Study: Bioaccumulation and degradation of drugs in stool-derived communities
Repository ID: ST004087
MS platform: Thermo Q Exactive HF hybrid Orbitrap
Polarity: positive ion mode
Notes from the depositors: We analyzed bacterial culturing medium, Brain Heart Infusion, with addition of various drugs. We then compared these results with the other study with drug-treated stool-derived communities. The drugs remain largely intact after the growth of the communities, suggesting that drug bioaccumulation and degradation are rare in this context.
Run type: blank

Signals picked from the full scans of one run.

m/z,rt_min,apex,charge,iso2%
269.161,2.81,8.8e4,-,-
332.023,2.81,8.1e4,-,-
255.145,2.81,6.9e4,-,-
182.093,2.81,5.7e4,-,-
251.128,2.81,4.2e4,-,-
146.165,2.81,7.6e5,1,-
173.061,2.81,5.1e5,-,-
313.060,2.81,3.6e5,-,-
335.042,2.81,2.9e5,-,-
214.080,2.81,2.6e5,-,-
77.040,2.81,1.6e5,-,-
162.076,2.81,1.4e5,-,-
214.145,2.81,1.4e5,-,-
229.130,2.81,1.1e5,-,-
397.219,2.81,9.0e4,-,-
129.139,2.81,7.0e4,-,-
194.081,2.81,6.0e4,-,-
98.072,2.81,5.3e4,-,-
374.034,2.81,5.3e4,-,-
213.123,2.81,4.2e4,-,-
112.087,2.81,3.5e4,-,-
165.102,2.81,3.4e4,-,-
249.206,2.81,3.3e4,-,-
150.073,2.82,8.4e5,-,-
195.043,2.82,7.1e5,-,-
105.074,2.82,5.8e5,-,-
86.057,2.82,5.0e5,-,-
377.053,2.82,2.8e5,-,-
246.025,2.82,2.3e5,-,-
355.071,2.82,2.2e5,-,-
293.020,2.82,1.4e5,-,-
132.063,2.82,1.4e5,-,-
196.180,2.82,1.3e5,-,-
302.976,2.82,1.0e5,-,-
214.070,2.82,9.2e4,-,-
230.114,2.82,6.6e4,-,-
260.124,2.82,5.2e4,-,-
112.112,2.82,4.4e4,-,-
198.133,2.82,4.0e4,-,-
198.237,2.82,3.9e4,-,-
180.102,2.82,3.8e4,-,-
88.113,2.83,9.9e5,-,-
86.060,2.83,6.1e5,-,-
183.147,2.83,2.4e5,-,-
272.986,2.83,1.6e5,-,-
324.957,2.83,1.5e5,-,-
214.074,2.83,1.3e5,-,-
251.004,2.83,1.2e5,-,-
294.968,2.83,1.1e5,-,-
168.077,2.83,1.1e5,-,-
217.025,2.83,8.7e4,-,-
176.103,2.83,4.8e4,-,-
126.092,2.83,4.1e4,-,-
215.118,2.84,6.7e4,-,-
216.138,2.84,5.6e4,-,-
152.128,2.84,4.7e4,-,-
212.103,2.84,4.1e4,-,-
236.998,2.84,1.5e5,-,-
186.185,2.84,5.0e4,-,-
287.889,2.84,5.0e4,-,-
139.963,2.84,4.9e4,-,-
242.983,2.84,4.6e4,-,-
172.097,2.84,3.6e4,-,-
165.113,2.84,3.3e4,-,-
209.946,2.85,1.7e5,-,-
304.894,2.85,9.2e4,-,-
168.920,2.85,5.7e4,-,-
213.077,2.85,4.4e4,-,-
90.977,2.86,2.4e5,-,-
132.129,2.86,7.7e4,-,-
158.964,2.86,7.4e4,-,-
197.167,2.86,6.9e4,-,-
251.889,2.86,6.2e4,-,-
238.907,2.86,5.1e4,-,-
495.814,2.86,4.4e4,-,-
201.991,2.86,3.7e4,-,-
301.141,2.86,3.4e4,-,-
145.122,2.86,3.4e4,-,-
167.101,2.86,2.6e4,-,-
60.045,2.86,7.7e5,1,-
226.951,2.86,6.4e4,-,-
328.916,2.86,5.6e4,-,-
140.071,2.86,4.7e4,-,-
236.907,2.86,4.6e4,-,-
303.884,2.86,4.5e4,-,-
283.876,2.86,3.7e4,-,-
372.882,2.86,3.7e4,-,-
142.991,2.86,3.0e4,-,-
263.900,2.86,2.5e4,-,-
214.101,2.87,2.4e5,-,-
184.073,2.87,1.9e5,-,-
214.114,2.87,7.3e4,-,-
160.023,2.87,6.4e4,-,-
120.091,2.87,6.2e4,-,-
310.860,2.87,4.9e4,-,-
76.076,2.87,4.3e4,-,-
181.097,2.87,4.0e4,-,-
170.154,2.87,3.7e4,-,-
446.243,2.87,3.5e4,-,-
228.105,2.87,2.6e4,-,-
